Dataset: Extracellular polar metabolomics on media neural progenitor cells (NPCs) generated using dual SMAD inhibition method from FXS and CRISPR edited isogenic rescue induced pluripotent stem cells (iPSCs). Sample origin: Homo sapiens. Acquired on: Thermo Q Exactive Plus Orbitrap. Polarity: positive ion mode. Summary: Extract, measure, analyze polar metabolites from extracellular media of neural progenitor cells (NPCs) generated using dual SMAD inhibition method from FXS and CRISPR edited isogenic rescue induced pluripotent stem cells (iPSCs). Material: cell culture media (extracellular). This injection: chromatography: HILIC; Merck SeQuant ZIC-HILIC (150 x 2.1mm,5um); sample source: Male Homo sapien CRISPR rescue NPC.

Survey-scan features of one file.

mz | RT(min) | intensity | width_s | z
196.133 | 3.36 | 1.7e5 | 33 | -
175.096 | 3.36 | 1.6e5 | 79 | -
248.077 | 3.36 | 7.8e4 | 13 | -
132.081 | 3.36 | 5.8e4 | 10 | -
150.077 | 3.39 | 2.9e5 | 69 | -
263.096 | 3.39 | 1.4e5 | 20 | -
179.092 | 3.39 | 7.7e4 | 32 | -
248.169 | 3.39 | 7.5e4 | 32 | -
312.201 | 3.39 | 7.1e4 | 13 | -
257.149 | 3.41 | 7.8e4 | 42 | -
142.105 | 3.41 | 6.6e4 | 22 | -
565.361 | 3.41 | 6.3e4 | 14 | -
144.065 | 3.43 | 3.0e5 | 33 | -
222.112 | 3.43 | 1.0e5 | 47 | -
143.118 | 3.43 | 8.1e4 | 34 | -
196.108 | 3.43 | 6.8e4 | 14 | -
161.071 | 3.43 | 6.4e4 | 11 | -
130.086 | 3.46 | 4.0e5 | 26 | -
261.130 | 3.46 | 2.6e5 | 100 | -
291.084 | 3.46 | 1.6e5 | 88 | -
177.138 | 3.46 | 9.6e4 | 102 | -
96.064 | 3.46 | 6.8e4 | 10 | -
178.115 | 3.48 | 3.1e5 | 39 | -
178.133 | 3.48 | 2.3e5 | 63 | -
118.082 | 3.48 | 1.2e5 | 102 | -
178.098 | 3.48 | 1.1e5 | 110 | -
220.040 | 3.48 | 8.1e4 | 59 | -
122.077 | 3.48 | 7.6e4 | 22 | -
227.102 | 3.48 | 7.0e4 | 16 | -
130.050 | 3.48 | 6.1e4 | 19 | -
101.060 | 3.48 | 6.0e4 | 27 | -
126.103 | 3.51 | 4.4e5 | 77 | -
119.049 | 3.51 | 2.5e5 | 66 | -
119.118 | 3.51 | 7.6e4 | 39 | -
136.067 | 3.51 | 7.0e4 | 13 | -
184.097 | 3.51 | 5.5e4 | 11 | -
178.116 | 3.53 | 2.6e5 | 10 | -
188.092 | 3.53 | 1.7e5 | 57 | -
383.217 | 3.53 | 9.7e4 | 9 | -
175.108 | 3.53 | 7.6e4 | 13 | -
249.144 | 3.53 | 6.4e4 | 11 | -
214.099 | 3.53 | 5.4e4 | 7 | -
135.092 | 3.55 | 7.4e4 | 53 | -
204.123 | 3.55 | 7.3e4 | 24 | -
248.077 | 3.55 | 7.1e4 | 6 | -
210.079 | 3.58 | 2.3e5 | 19 | -
405.199 | 3.58 | 7.6e4 | 72 | -
128.090 | 3.58 | 5.9e4 | 6 | -
252.109 | 3.60 | 1.8e5 | 20 | -
93.045 | 3.60 | 8.0e4 | 16 | -
550.627 | 3.60 | 7.7e4 | 82 | -
261.121 | 3.60 | 6.0e4 | 11 | -
179.119 | 3.63 | 1.8e5 | 13 | -
140.070 | 3.63 | 1.2e5 | 86 | -
127.039 | 3.63 | 7.7e4 | 22 | -
106.053 | 3.63 | 7.2e4 | 59 | -
208.133 | 3.63 | 6.5e4 | 14 | -
131.081 | 3.65 | 1.1e5 | 135 | -
161.096 | 3.65 | 6.8e4 | 10 | -
159.149 | 3.65 | 6.5e4 | 11 | -
311.169 | 3.65 | 5.2e4 | 10 | -
146.027 | 3.67 | 3.3e5 | 19 | -
170.096 | 3.67 | 2.1e5 | 21 | -
170.065 | 3.67 | 2.0e5 | 11 | -
153.069 | 3.67 | 7.8e4 | 10 | -
169.133 | 3.67 | 7.6e4 | 75 | -
210.112 | 3.67 | 6.8e4 | 17 | -
261.073 | 3.67 | 6.2e4 | 9 | -
196.077 | 3.70 | 1.0e5 | 10 | -
586.291 | 3.70 | 7.7e4 | 7 | -
163.112 | 3.70 | 6.7e4 | 62 | -
164.056 | 3.70 | 6.4e4 | 14 | -
629.314 | 3.72 | 2.4e5 | 7 | -
407.167 | 3.72 | 1.6e5 | 16 | -
213.159 | 3.72 | 1.2e5 | 69 | -
164.118 | 3.72 | 1.0e5 | 32 | -
511.214 | 3.72 | 9.8e4 | 10 | -
203.121 | 3.72 | 9.4e4 | 98 | -
225.123 | 3.72 | 9.4e4 | 57 | -
696.436 | 3.72 | 8.5e4 | 10 | -
347.140 | 3.72 | 8.4e4 | 10 | -
498.238 | 3.72 | 7.8e4 | 16 | -
284.331 | 3.72 | 7.5e4 | 17 | -
166.134 | 3.72 | 7.1e4 | 16 | -
154.050 | 3.72 | 7.1e4 | 40 | -
139.097 | 3.72 | 6.3e4 | 9 | -
193.097 | 3.75 | 2.6e5 | 29 | -
128.953 | 3.75 | 2.0e5 | 85 | -
274.054 | 3.75 | 1.7e5 | 14 | -
106.065 | 3.75 | 1.7e5 | 14 | -
174.112 | 3.75 | 1.2e5 | 87 | -
130.050 | 3.75 | 8.3e4 | 16 | -
198.149 | 3.75 | 8.1e4 | 57 | -
170.071 | 3.77 | 3.8e5 | 14 | -
170.093 | 3.77 | 3.4e5 | 14 | -
138.055 | 3.77 | 1.3e5 | 83 | -
102.055 | 3.77 | 1.2e5 | 133 | -
187.144 | 3.77 | 7.7e4 | 42 | -
184.097 | 3.77 | 7.0e4 | 14 | -
163.098 | 3.79 | 2.1e5 | 43 | -
253.128 | 3.79 | 1.9e5 | 87 | -
94.065 | 3.79 | 1.7e5 | 26 | -
118.065 | 3.79 | 1.7e5 | 24 | -
170.101 | 3.79 | 1.6e5 | 14 | -
335.110 | 3.79 | 1.5e5 | 98 | -
208.108 | 3.79 | 1.1e5 | 92 | -
71.061 | 3.79 | 1.1e5 | 102 | -
167.101 | 3.79 | 1.0e5 | 89 | -
247.057 | 3.79 | 1.0e5 | 110 | -
112.076 | 3.79 | 9.8e4 | 102 | -
231.084 | 3.79 | 8.6e4 | 26 | -
270.154 | 3.79 | 8.5e4 | 60 | -
96.064 | 3.79 | 7.2e4 | 11 | -
382.279 | 3.79 | 6.7e4 | 37 | -
152.081 | 3.82 | 1.4e5 | 53 | -
148.116 | 3.82 | 1.0e5 | 116 | -
177.113 | 3.82 | 9.1e4 | 46 | -
122.060 | 3.82 | 8.1e4 | 37 | -
116.090 | 3.82 | 7.9e4 | 23 | -
195.076 | 3.82 | 6.0e4 | 20 | -
335.130 | 3.84 | 8.4e4 | 23 | -
110.060 | 3.86 | 2.7e5 | 175 | -
356.191 | 3.86 | 1.0e5 | 26 | -
366.160 | 3.86 | 9.3e4 | 76 | -
186.076 | 3.86 | 9.2e4 | 93 | -
230.247 | 3.86 | 7.2e4 | 9 | -
255.242 | 3.86 | 7.0e4 | 27 | -
138.091 | 3.86 | 5.3e4 | 10 | -
233.078 | 3.89 | 1.9e5 | 99 | -
194.092 | 3.89 | 1.8e5 | 145 | -
124.039 | 3.89 | 1.3e5 | 141 | -
148.087 | 3.89 | 1.2e5 | 145 | -
368.424 | 3.89 | 1.2e5 | 113 | -
200.237 | 3.89 | 9.6e4 | 126 | -
175.108 | 3.89 | 8.1e4 | 45 | -
296.170 | 3.89 | 6.9e4 | 27 | -
128.126 | 3.91 | 2.3e5 | 119 | -
377.145 | 3.91 | 1.3e5 | 21 | -
119.085 | 3.91 | 1.0e5 | 113 | -
546.487 | 3.91 | 8.8e4 | 14 | -
652.410 | 3.94 | 9.8e4 | 10 | -
340.196 | 3.94 | 6.8e4 | 20 | -
212.139 | 3.94 | 6.8e4 | 11 | -
234.134 | 3.94 | 5.4e4 | 11 | -
232.154 | 3.96 | 3.2e5 | 22 | -
230.140 | 3.96 | 2.6e5 | 158 | -
178.133 | 3.96 | 1.4e5 | 87 | -
236.035 | 3.96 | 1.2e5 | 123 | -
193.154 | 3.96 | 7.3e4 | 26 | -
761.392 | 3.96 | 5.7e4 | 7 | -
181.097 | 3.98 | 2.8e5 | 163 | -
98.060 | 3.98 | 1.6e5 | 166 | -
165.066 | 3.98 | 1.2e5 | 155 | -
116.143 | 3.98 | 9.6e4 | 155 | -
179.119 | 3.98 | 8.0e4 | 14 | -
345.231 | 3.98 | 7.6e4 | 29 | -
191.092 | 3.98 | 6.9e4 | 27 | -
206.103 | 3.98 | 6.1e4 | 27 | -
157.097 | 4.01 | 3.4e5 | 179 | -
131.085 | 4.01 | 2.7e5 | 195 | -
134.081 | 4.01 | 2.3e5 | 83 | -
189.113 | 4.01 | 1.1e5 | 159 | -
161.071 | 4.01 | 8.0e4 | 39 | -
355.368 | 4.01 | 7.8e4 | 19 | -
257.149 | 4.01 | 7.5e4 | 36 | -
111.044 | 4.01 | 7.4e4 | 47 | -
257.959 | 4.01 | 6.7e4 | 10 | -
400.217 | 4.01 | 4.7e4 | 7 | -
165.113 | 4.03 | 2.4e5 | 138 | -
209.102 | 4.03 | 1.5e5 | 66 | -
207.028 | 4.03 | 8.2e4 | 29 | -
245.149 | 4.03 | 8.1e4 | 30 | -
206.117 | 4.03 | 7.8e4 | 63 | -
195.076 | 4.03 | 5.6e4 | 9 | -
156.102 | 4.03 | 5.5e4 | 10 | -
110.071 | 4.06 | 3.2e5 | 162 | -
137.071 | 4.06 | 2.5e5 | 119 | -
173.092 | 4.06 | 1.1e5 | 148 | -
177.066 | 4.06 | 7.7e4 | 59 | -
278.903 | 4.06 | 5.4e4 | 10 | -
236.072 | 4.06 | 4.8e4 | 14 | -
181.108 | 4.08 | 7.1e4 | 40 | -
154.072 | 4.08 | 6.2e4 | 11 | -
117.066 | 4.08 | 5.8e4 | 23 | -
221.092 | 4.08 | 5.4e4 | 14 | -
652.410 | 4.10 | 7.3e4 | 7 | -
228.123 | 4.13 | 4.8e4 | 14 | -
245.113 | 4.15 | 1.8e5 | 20 | -
96.064 | 4.15 | 6.8e4 | 23 | -
186.112 | 4.18 | 1.1e5 | 24 | -
160.076 | 4.18 | 6.9e4 | 33 | -
208.023 | 4.18 | 6.8e4 | 7 | -
168.102 | 4.18 | 5.5e4 | 12 | -
128.071 | 4.20 | 2.2e5 | 116 | -
151.097 | 4.20 | 1.5e5 | 87 | -
232.118 | 4.20 | 5.5e4 | 13 | -
123.067 | 4.20 | 5.1e4 | 14 | -
150.077 | 4.22 | 3.8e5 | 75 | -
126.074 | 4.22 | 2.0e5 | 133 | -
260.071 | 4.22 | 1.4e5 | 22 | -
